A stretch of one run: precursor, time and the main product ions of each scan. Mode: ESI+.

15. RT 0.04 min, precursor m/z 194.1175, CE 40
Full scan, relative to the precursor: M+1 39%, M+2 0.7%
M/Z;norm. int.
58.066;22
81.973;2
83.024;3
88.124;2
107.049;15
135.044;84
148.112;3
149.059;4
152.070;3
176.105;4
181.060;2
194.117;100

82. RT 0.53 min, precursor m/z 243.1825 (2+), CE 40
M/Z;norm. int.
57.071;3
58.066;3
62.061;12
67.055;3
81.070;17
84.081;9
85.065;3
95.086;3
102.092;100
103.095;2
123.117;30
128.107;4
193.138;9
202.107;5
243.182;51
302.195;28
345.237;3
424.303;4

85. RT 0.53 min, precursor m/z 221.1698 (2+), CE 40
M/Z;norm. int.
57.071;6
58.066;96
62.061;20
67.055;5
81.070;35
84.081;14
85.065;6
95.086;6
102.092;100
123.117;62
128.107;4
140.143;12
171.125;13
221.169;72
258.169;64
259.172;5
302.195;13
380.278;10

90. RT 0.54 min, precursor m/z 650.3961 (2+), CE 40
M/Z;norm. int.
91.708;18
96.581;26
99.044;45
105.344;19
133.086;100
177.112;38
317.271;25
327.551;23
557.124;25
633.358;34

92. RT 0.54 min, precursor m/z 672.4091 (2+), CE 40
M/Z;norm. int.
133.086;100
180.900;37
239.149;28
265.081;30
265.320;30
351.587;28
390.172;28
472.835;36
698.027;37
1223.893;34
1312.943;34

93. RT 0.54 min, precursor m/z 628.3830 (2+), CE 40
M/Z;norm. int.
89.060;100
124.173;34
133.086;69
138.207;42
264.331;33
272.387;48
415.252;46
463.671;39
822.171;40
1138.550;46

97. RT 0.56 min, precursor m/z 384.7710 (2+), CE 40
M/Z;norm. int.
57.071;2
58.066;4
62.061;6
67.055;2
81.070;16
84.081;22
95.086;2
102.092;100
123.117;19
128.107;5
145.049;8
184.169;4
202.107;20
234.178;3
284.185;6
334.727;6
384.771;97
585.374;7

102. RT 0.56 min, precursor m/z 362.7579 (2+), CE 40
M/Z;norm. int.
58.066;41
67.055;3
81.070;18
84.081;18
90.977;15
102.092;47
123.117;18
140.143;12
145.049;8
158.964;6
171.125;4
202.107;20
212.164;3
226.951;5
284.186;4
312.714;5
362.758;100
541.345;4

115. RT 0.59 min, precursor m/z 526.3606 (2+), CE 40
M/Z;norm. int.
81.070;16
84.081;38
95.086;3
102.092;100
103.095;3
123.117;20
128.107;5
145.049;12
166.159;3
184.169;7
202.107;25
284.184;6
285.180;5
375.766;8
385.268;3
476.312;3
526.360;100
868.549;7

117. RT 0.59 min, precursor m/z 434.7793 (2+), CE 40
M/Z;norm. int.
67.055;4
81.070;20
84.081;23
95.086;4
99.044;4
102.092;58
123.117;25
128.107;3
145.049;19
202.107;43
234.177;3
284.185;7
285.180;3
334.727;22
335.228;4
434.779;100
585.374;5
685.390;4

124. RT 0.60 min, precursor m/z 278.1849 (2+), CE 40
M/Z;norm. int.
58.066;97
72.081;10
81.070;64
84.081;20
95.086;10
98.060;20
99.044;30
115.039;9
123.117;62
140.143;13
145.050;13
159.065;21
171.125;100
202.107;36
212.163;12
216.122;29
258.170;31
278.184;90

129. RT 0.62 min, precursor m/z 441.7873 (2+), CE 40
M/Z;norm. int.
81.070;20
84.081;30
99.044;10
102.092;54
115.039;8
123.117;28
145.049;12
159.065;11
184.133;6
202.107;26
216.123;24
284.184;5
285.181;4
334.726;26
391.742;4
441.787;100
585.373;7
699.404;4

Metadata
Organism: Mus musculus
Instrument: Thermo Q Exactive Plus Orbitrap
Study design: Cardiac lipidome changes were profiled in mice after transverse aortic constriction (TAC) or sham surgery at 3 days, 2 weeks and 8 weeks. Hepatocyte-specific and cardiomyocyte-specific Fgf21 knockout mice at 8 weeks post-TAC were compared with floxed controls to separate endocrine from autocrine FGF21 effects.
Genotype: Fgf21 floxed control (wild type)
Treatment: sham surgery (control)
Material: heart
Time: 2 weeks post-surgery
Method: positive ion mode, reversed phase C18
Data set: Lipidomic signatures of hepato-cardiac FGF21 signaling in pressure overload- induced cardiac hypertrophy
